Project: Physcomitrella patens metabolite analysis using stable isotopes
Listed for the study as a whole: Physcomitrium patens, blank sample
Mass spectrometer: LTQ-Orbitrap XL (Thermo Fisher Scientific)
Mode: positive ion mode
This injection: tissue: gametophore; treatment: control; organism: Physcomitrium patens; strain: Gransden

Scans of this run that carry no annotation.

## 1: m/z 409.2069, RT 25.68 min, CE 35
(367.7771 100)
(334.9813 88)
(352.8222 81)
(399.8580 57)
(391.4417 45)
(362.9416 26)
(371.1922 25)
(327.1217 22)
(385.6638 20)
(291.1676 16)

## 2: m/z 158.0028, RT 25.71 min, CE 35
(117.0390 100)
(97.0453 45)
(107.0306 28)
(115.0266 7)
(118.0968 5)
(139.0910 5)
(129.1090 4)
(95.0000 3)

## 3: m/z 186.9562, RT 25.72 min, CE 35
(145.9268 100)
(114.9776 32)
(142.9536 24)
(124.9508 24)
(97.0566 15)
(169.0773 11)
(129.0354 9)
(164.0007 8)
(77.1036 2)

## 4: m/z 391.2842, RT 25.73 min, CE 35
(149.0358 100)
(278.8773 34)
(167.1499 14)
(373.1250 7)
(350.0110 3)

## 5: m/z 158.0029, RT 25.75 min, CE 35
(117.0184 100)
(96.9967 48)
(107.0687 26)
(114.9783 8)
(118.0032 6)
(139.1165 5)
(129.0599 4)
(95.0609 3)
(114.1327 2)

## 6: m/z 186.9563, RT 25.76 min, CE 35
(145.9518 100)
(115.0522 29)
(142.9415 26)
(124.9645 26)
(97.0274 16)
(169.1778 13)
(128.9682 8)
(164.0091 7)
(109.0929 6)

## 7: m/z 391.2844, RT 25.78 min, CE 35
(149.1322 100)
(279.0266 31)
(167.1033 20)
(373.1668 5)
(323.2826 2)
(349.8411 2)

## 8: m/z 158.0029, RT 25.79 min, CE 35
(116.9954 100)
(97.0376 45)
(107.0922 27)
(115.0228 8)
(139.1554 5)
(117.9921 5)
(128.9770 5)

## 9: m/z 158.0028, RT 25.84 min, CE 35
(117.0098 100)
(97.0378 46)
(107.0451 26)
(115.0332 8)
(128.9579 5)
(139.1067 5)
(118.0685 4)
(95.0275 3)

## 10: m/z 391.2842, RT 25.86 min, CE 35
(149.0584 100)
(278.9523 31)
(167.0555 22)
(259.9243 7)
(373.0949 6)

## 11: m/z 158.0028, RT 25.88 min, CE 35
(117.0140 100)
(97.0127 47)
(106.9962 28)
(115.0222 9)
(139.1100 6)
(118.0340 5)
(129.0676 4)
(95.0818 4)
(116.0970 2)

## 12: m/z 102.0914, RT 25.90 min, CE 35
(81.6508 100)
(90.3221 33)
(60.1627 21)
(74.2099 3)

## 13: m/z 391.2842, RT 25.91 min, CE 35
(149.0439 100)
(167.0981 29)
(279.0019 27)
(382.2296 5)
(373.1218 4)
(365.7202 2)

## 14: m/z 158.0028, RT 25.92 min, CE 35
(117.0050 100)
(97.0461 49)
(106.9936 24)
(114.9985 10)
(139.1061 8)
(118.0152 6)
(128.9625 5)
(95.0465 4)
(114.0864 2)

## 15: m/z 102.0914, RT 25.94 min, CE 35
(81.6267 100)
(90.4016 34)
(60.1809 25)
(74.1275 4)

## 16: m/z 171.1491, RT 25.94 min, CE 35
(153.1854 100)
(130.0547 94)
(143.1469 32)
(134.9381 19)
(125.1315 12)
(109.1305 8)
(150.0932 8)
(148.1288 5)
(107.1232 4)
(139.9976 4)

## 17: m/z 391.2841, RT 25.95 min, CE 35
(149.0470 100)
(279.0259 27)
(167.0775 24)
(260.2447 12)
(278.3481 5)
(373.2303 5)
(349.9695 5)
(382.1832 3)

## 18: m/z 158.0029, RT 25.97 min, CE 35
(117.0393 100)
(97.0315 45)
(107.0450 24)
(114.9891 8)
(118.0936 5)
(139.1423 5)
(129.0075 4)
(95.0622 3)

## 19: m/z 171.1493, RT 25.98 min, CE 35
(89.1101 100)
(153.1205 6)
(130.1258 4)
(111.1099 2)

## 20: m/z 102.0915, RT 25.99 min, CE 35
(84.0099 100)
(99.0592 43)
(61.0349 30)
(70.0101 6)

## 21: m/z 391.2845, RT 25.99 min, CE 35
(149.0673 100)
(278.8158 28)
(167.0327 20)
(259.9642 10)
(373.3036 5)
(260.7296 4)

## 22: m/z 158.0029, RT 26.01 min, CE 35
(117.0206 100)
(97.0377 47)
(107.0075 24)
(115.0253 9)
(118.0885 5)
(129.0290 5)
(139.1028 4)

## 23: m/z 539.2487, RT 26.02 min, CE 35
(291.1345 100)
(273.2564 17)
(520.8210 12)
(255.2837 8)
(503.0153 5)
(215.1401 4)
(455.2614 3)

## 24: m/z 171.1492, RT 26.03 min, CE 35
(129.8882 100)
(153.0809 94)
(73.0151 17)
(143.1229 16)
(150.1052 12)
(156.1448 11)
(109.1383 10)
(167.9690 7)
(112.9924 7)
(127.1015 6)

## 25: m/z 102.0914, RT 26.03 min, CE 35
(102.0898 100)
(95.9066 19)
(98.1121 17)
(82.9540 2)

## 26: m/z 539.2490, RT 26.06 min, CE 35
(291.1658 100)
(273.1941 22)
(520.3537 9)
(503.1760 6)
(215.1854 5)
(255.2341 5)
(520.9827 5)

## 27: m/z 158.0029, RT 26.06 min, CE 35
(117.0236 100)
(107.0112 26)

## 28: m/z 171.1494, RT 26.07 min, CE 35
(89.0885 100)
(72.1009 18)
(153.0557 6)
(130.0669 3)

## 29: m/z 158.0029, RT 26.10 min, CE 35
(116.9946 100)
(107.0383 27)

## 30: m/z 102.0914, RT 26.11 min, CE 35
(81.6738 100)
(90.4955 32)
(60.1546 29)
(89.8556 4)
(74.2061 2)

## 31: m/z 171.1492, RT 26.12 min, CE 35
(72.1068 100)
(153.1389 44)
(129.9539 29)
(135.1623 7)
(125.1278 7)
(156.9125 3)
(116.0989 3)
(113.0647 3)
(90.0087 3)
(148.1569 2)

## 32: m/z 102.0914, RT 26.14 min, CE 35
(81.6604 100)
(60.1479 37)
(90.4397 31)
(74.1494 3)

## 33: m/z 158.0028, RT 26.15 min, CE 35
(117.0188 100)
(107.0449 28)

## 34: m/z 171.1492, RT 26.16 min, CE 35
(153.0907 100)
(130.0579 63)
(129.0926 20)
(111.0915 17)
(149.8880 12)
(83.0975 8)
(125.1215 8)
(156.0041 6)
(148.1128 5)
(115.0981 4)

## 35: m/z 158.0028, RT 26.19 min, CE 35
(117.0179 100)
(107.0175 27)

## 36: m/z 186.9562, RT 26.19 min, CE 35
(145.9033 100)
(114.9766 29)
(125.0043 24)
(142.9222 24)
(97.0388 18)
(129.0711 10)
(163.9080 9)
(169.0085 5)
(88.0738 3)

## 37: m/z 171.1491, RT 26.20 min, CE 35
(89.0923 100)
(153.0320 9)
(130.0553 7)

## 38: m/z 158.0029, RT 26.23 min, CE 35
(117.0281 100)
(107.0314 25)

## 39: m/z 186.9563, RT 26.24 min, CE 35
(145.9572 100)
(114.9827 27)
(125.0017 24)
(143.0889 19)
(97.1026 16)
(163.9573 10)
(128.9579 9)
(169.0531 4)
(142.1602 2)
(135.9420 2)

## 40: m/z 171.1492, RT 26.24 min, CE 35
(72.0871 100)
(153.1377 46)
(130.1016 29)
(135.0825 9)
(143.1764 7)
(154.1866 6)
(161.8396 5)
(101.0552 4)
(129.0308 3)
(109.1326 3)

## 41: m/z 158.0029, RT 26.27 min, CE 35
(117.0081 100)
(97.0307 42)
(107.0656 26)
(115.0199 7)
(139.1131 6)
(118.0504 6)
(129.0550 5)
(95.0533 3)

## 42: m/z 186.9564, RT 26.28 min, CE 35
(145.9490 100)
(115.0801 30)
(125.0467 26)
(143.0348 21)
(97.0312 16)
(129.0314 9)
(163.9649 7)
(169.2019 4)

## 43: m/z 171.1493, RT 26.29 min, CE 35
(89.1082 100)
(72.1023 13)
(153.1364 8)
(130.1416 6)

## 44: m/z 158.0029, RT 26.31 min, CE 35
(117.0308 100)
(97.0151 46)
(107.0516 24)
(115.0106 7)
(139.1811 7)
(117.9548 4)
(128.9978 4)
(95.0069 3)

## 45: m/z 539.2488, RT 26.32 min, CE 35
(291.2298 100)
(273.1516 31)
(521.0139 15)
(197.1636 6)
(255.2897 6)
(455.3031 4)
(215.2610 3)

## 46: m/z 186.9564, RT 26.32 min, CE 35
(145.9548 100)
(115.0555 27)
(124.9724 26)
(143.0000 20)
(97.1282 18)
(128.9950 9)
(163.9958 8)
(169.0001 5)

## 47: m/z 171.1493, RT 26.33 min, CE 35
(153.1601 100)
(130.1425 60)
(143.0726 24)
(111.0288 22)
(125.0078 18)
(129.1216 11)
(97.0990 10)
(101.1047 10)
(158.9139 7)
(99.1317 3)

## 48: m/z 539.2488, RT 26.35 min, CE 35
(291.0466 100)
(273.1549 23)
(521.0651 12)
(292.2132 6)
(255.1831 5)
(197.2286 3)
(215.2168 3)
(207.1477 2)

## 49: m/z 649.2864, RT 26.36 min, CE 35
(631.2163 100)
(617.2048 13)
(482.1897 8)
(603.3708 8)
(512.1556 8)
(494.2814 6)
(621.1791 4)

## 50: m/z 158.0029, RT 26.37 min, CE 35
(117.0279 100)
(107.0188 26)

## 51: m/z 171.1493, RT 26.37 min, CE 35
(89.1138 100)
(72.0693 16)
(130.0823 5)
(153.1378 5)

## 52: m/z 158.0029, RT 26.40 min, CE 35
(117.0263 100)
(97.0072 47)
(107.0664 25)
(115.0408 7)
(139.1247 7)
(118.0725 5)
(128.9846 5)
(95.1134 3)
(116.0281 2)
(114.0368 2)

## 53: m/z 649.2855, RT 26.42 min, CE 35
(631.2750 100)
(617.2975 12)
(512.2468 9)
(603.2343 7)
(482.2848 6)
(621.1754 4)
(494.2982 4)

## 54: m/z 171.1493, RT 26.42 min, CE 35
(153.0969 100)
(130.1437 82)
(135.0383 18)
(158.8083 17)
(143.1456 10)
(154.1516 9)
(156.1655 6)
(125.1456 6)
(151.9920 6)
(93.0769 5)

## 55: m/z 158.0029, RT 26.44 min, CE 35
(117.0500 100)
(97.0402 43)
(106.9984 25)
(114.9913 8)
(118.0766 5)
(128.9543 4)
(139.1177 4)
(95.0784 3)

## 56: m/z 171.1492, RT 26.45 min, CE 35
(89.1242 100)
(130.1485 5)

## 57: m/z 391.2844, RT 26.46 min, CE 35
(149.1092 100)
(278.9702 31)
(167.0090 28)
(260.0293 11)
(278.2070 7)
(373.0705 6)
(260.8283 5)
(374.2004 3)
(258.8311 2)

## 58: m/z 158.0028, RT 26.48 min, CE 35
(117.0024 100)
(97.0050 42)
(107.0314 28)
(115.0420 9)
(138.9944 6)
(128.9510 5)
(118.0606 5)
(114.0823 2)

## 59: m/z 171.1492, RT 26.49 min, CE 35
(89.1201 100)
(130.1172 7)
(153.1834 6)

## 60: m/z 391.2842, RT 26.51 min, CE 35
(149.1302 100)
(278.8459 35)
(167.0612 23)
(373.1854 5)
(349.9035 3)
(355.0697 2)

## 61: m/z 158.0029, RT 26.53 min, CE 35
(117.0130 100)
(107.0355 26)

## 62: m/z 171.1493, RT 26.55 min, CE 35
(130.0599 100)
(153.1625 86)
(135.0980 27)
(143.1694 22)
(156.1949 20)
(111.1470 16)
(109.1137 15)
(150.1958 13)
(125.0317 10)
(115.1144 6)

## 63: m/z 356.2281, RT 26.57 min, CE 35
(337.2147 100)
(176.9561 81)
(338.3063 79)
(339.2086 38)
(176.1920 34)
(267.0378 28)
(283.0174 14)
(319.2751 10)
(311.2079 7)
(336.0448 7)

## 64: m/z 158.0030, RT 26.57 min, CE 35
(117.0156 100)
(107.0910 27)

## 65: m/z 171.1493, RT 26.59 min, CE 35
(89.1118 100)
(153.1201 6)

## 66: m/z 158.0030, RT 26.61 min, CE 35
(116.9969 100)
(97.0221 40)
(107.0834 23)
(115.0340 7)
(139.0977 6)
(129.0123 6)
(118.0044 5)
(95.1034 3)
(114.1377 3)

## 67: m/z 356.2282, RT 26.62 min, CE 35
(338.2706 100)
(268.0990 32)
(176.9151 27)
(267.0977 25)
(320.0488 21)
(281.9979 10)
(311.1855 8)
(347.3551 7)
(321.2664 6)
(337.0949 5)

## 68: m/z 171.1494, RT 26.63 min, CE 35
(72.1006 100)
(153.2016 43)
(130.1128 26)
(135.1594 6)
(125.0719 6)
(101.1293 6)
(109.0826 5)
(92.0591 4)
(98.9759 4)
(157.0498 3)

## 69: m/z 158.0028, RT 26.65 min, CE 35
(117.0127 100)
(97.0441 40)
(107.0174 24)
(115.0297 7)
(139.0894 6)
(118.0880 5)
(129.0565 4)
(114.1334 3)
(95.1308 3)

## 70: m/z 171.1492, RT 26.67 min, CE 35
(89.0895 100)
(72.1062 16)
(153.0748 6)
(130.1005 5)

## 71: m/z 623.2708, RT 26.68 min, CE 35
(605.2492 100)
(577.3298 12)
(587.1795 12)
(468.2665 10)
(604.6382 9)
(460.2067 7)
(442.2230 4)
(486.2700 3)
(561.3847 2)

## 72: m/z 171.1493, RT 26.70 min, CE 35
(153.0429 100)
(129.9790 74)
(135.1809 20)
(143.1847 17)
(156.1111 16)
(73.0964 12)
(150.9855 10)
(162.1056 7)
(83.0932 5)
(112.1326 3)

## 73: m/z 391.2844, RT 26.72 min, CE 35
(149.0340 100)
(278.9951 29)
(166.9795 27)
(372.9746 7)
(278.2441 4)
(259.2375 2)

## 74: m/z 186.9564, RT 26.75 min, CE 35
(145.9400 100)
(114.9894 32)
(125.0455 23)
(142.9547 23)
(97.0273 17)
(128.9395 10)
(163.9696 10)
(169.0767 4)

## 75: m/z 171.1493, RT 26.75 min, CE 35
(72.1031 100)
(153.0749 42)
(130.1114 31)
(143.1087 8)
(147.9871 5)
(154.1564 5)
(156.1664 4)
(93.1029 3)
(162.0976 3)

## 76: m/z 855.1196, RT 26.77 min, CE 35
(837.2167 100)
(838.0949 32)
(677.1560 26)
(703.1349 22)
(813.0872 10)
(421.0207 8)
(678.2683 8)
(704.2160 8)
(419.0610 6)
(435.0282 5)

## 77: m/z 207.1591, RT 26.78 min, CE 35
(151.0921 100)
(133.1075 55)
(145.0841 33)

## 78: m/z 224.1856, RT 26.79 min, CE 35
(207.0858 100)
(208.0940 19)
(183.0137 11)

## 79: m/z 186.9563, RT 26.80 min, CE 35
(145.9739 100)
(114.9940 30)
(124.9825 23)
(143.0906 19)
(97.0678 17)
(129.0688 10)
(163.9968 8)
(169.1393 7)

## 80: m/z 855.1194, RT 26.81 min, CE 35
(837.1636 100)
(838.1210 47)
(677.1556 29)
(703.1513 23)
(813.2886 11)
(678.1612 11)
(704.1699 8)
(421.2023 8)
(419.1234 5)
(819.2379 4)

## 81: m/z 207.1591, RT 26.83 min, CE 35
(151.1298 100)
(133.1200 58)
(145.1894 32)
(89.1000 32)

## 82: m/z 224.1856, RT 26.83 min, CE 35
(207.0867 100)
(208.1566 8)
(183.0444 5)

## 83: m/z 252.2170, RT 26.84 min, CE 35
(207.2000 100)
(211.0718 4)
(234.0261 4)
(235.1806 4)

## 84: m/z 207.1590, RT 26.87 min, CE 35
(151.0789 100)
(133.1335 56)
(145.0843 32)
(89.1054 30)
(101.1236 2)

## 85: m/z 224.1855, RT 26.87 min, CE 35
(207.1062 100)
(208.1061 5)
(182.9894 3)

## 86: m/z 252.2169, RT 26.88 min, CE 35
(207.1093 100)
(211.0421 5)
(234.1473 2)

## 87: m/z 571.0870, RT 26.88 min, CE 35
(405.0806 100)
(271.0789 74)
(553.1496 36)
(535.0352 19)
(288.9406 13)
(419.1575 13)
(525.0976 6)
(287.0762 5)
(406.2217 5)
(509.0978 4)

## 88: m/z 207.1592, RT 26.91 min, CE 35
(151.1006 100)
(133.1248 54)
(145.1120 31)
(89.0973 29)

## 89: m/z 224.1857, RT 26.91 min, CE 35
(207.1241 100)
(208.1065 7)
(182.9528 5)

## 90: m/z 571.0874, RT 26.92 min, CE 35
(405.0982 100)
(271.0752 77)
(553.0952 31)
(535.1304 17)
(288.9936 15)
(419.0903 12)
(525.0633 6)
(509.2491 4)
(287.0405 4)
(406.0263 4)

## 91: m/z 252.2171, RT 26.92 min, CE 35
(207.1077 100)
(211.0220 5)
(234.2059 4)
(242.9545 2)

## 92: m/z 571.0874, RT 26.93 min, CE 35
(405.0697 100)
(271.0587 99)
(406.1616 51)
(553.1174 31)
(272.1666 26)
(554.1954 24)
(289.0422 18)
(535.0818 17)
(419.0899 16)
(536.1370 11)

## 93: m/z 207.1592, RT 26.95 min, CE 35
(151.1152 100)
(133.0978 55)
(145.1346 33)
(101.0604 2)

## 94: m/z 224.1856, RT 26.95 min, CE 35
(207.0618 100)
(208.0246 13)
(183.0107 6)

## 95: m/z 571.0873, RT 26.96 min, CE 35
(405.1017 100)
(271.0566 71)
(553.1143 32)
(535.1013 18)
(288.9432 16)
(419.0858 16)
(525.0998 5)
(287.1104 4)
(406.2299 4)
(509.2262 4)

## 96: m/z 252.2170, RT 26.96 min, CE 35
(207.1671 100)
(211.0179 6)
(234.0399 5)
(235.9831 3)

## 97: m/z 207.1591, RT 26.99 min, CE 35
(151.1093 100)
(133.0721 54)
(145.1371 32)
(152.1074 2)
(101.1233 2)
(107.0970 2)

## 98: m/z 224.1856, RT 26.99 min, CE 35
(207.1075 100)
(208.1268 18)
(183.0236 10)

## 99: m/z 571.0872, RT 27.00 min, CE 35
(405.0945 100)
(271.0730 75)
(553.0456 34)
(419.0650 26)
(535.0942 17)
(289.0228 16)
(554.0714 6)
(525.1591 5)
(509.0927 5)
(406.1127 4)

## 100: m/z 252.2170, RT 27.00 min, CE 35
(207.0381 100)
(234.0830 12)
(211.1227 11)
(228.9680 5)
(210.0216 4)
(235.1759 2)

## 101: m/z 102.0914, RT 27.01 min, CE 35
(81.5679 100)
(90.5235 30)
(60.1510 26)
(89.8607 4)
(74.1132 3)

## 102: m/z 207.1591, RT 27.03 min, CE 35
(151.0755 100)
(133.1138 55)
(145.0910 33)
(189.2160 2)
(101.0951 2)

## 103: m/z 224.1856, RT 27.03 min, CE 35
(207.0879 100)
(208.0598 24)
(182.9607 14)
(210.0924 2)

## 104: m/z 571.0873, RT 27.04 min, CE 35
(405.0911 100)
(271.0566 75)
(419.0878 36)
(553.0502 35)
(289.0103 17)
(535.1201 16)
(511.2589 8)
(393.1672 7)
(406.1810 6)
(525.1915 6)

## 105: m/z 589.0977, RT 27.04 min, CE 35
(571.0945 100)
(437.1430 88)
(421.0464 77)
(463.0982 27)
(395.1635 10)
(411.1848 5)

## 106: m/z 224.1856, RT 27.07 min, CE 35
(207.0607 100)
(208.0942 32)
(183.0337 22)
(210.0352 3)
(165.1811 2)

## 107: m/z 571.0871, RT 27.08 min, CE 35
(405.0914 100)
(271.0389 63)
(419.0607 41)
(553.0845 40)
(511.1379 19)
(535.1347 17)
(288.9189 16)
(393.1068 10)
(483.2211 9)
(287.0965 7)

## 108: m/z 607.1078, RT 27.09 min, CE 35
(589.0389 100)
(571.0417 5)

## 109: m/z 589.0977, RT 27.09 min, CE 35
(571.1194 100)
(437.1335 77)
(421.0981 72)
(463.1694 27)
(395.1213 8)
(411.1717 6)

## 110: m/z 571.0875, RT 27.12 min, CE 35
(405.1045 100)
(419.0979 56)
(271.0980 53)
(553.0853 41)
(511.0762 27)
(483.0881 14)
(535.1404 13)
(393.0137 13)
(287.1347 9)
(289.0678 9)

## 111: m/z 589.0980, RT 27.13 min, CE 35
(571.1525 100)
(437.1614 83)
(421.1887 69)
(463.1039 28)
(395.2206 10)
(411.1898 5)

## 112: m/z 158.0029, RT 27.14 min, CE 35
(117.0260 100)
(107.0489 26)

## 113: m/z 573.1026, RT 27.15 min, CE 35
(437.1300 100)
(438.2054 21)
(405.0969 10)
(271.1132 6)
(553.1614 4)
(419.0251 4)
(421.2011 4)
(531.1669 3)
(510.9846 3)
(406.1597 2)

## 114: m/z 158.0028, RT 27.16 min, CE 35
(117.0037 100)
(107.1249 25)

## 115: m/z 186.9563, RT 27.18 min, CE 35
(145.9267 100)
(115.0596 28)
(125.0734 24)
(142.9799 20)
(97.0896 16)
(163.9145 8)
(129.0321 8)
(169.1366 4)

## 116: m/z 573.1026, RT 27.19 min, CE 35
(437.1163 100)
(438.1288 21)
(421.1359 7)
(405.1472 7)
(271.0704 5)
(447.0573 3)
(553.1402 3)
(531.1800 3)
(395.1199 3)
(422.2584 2)

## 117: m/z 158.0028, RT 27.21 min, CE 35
(117.0712 100)
(107.1364 24)

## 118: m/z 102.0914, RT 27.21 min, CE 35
(102.0913 100)
(82.9214 27)
(99.0872 11)
(67.9438 3)
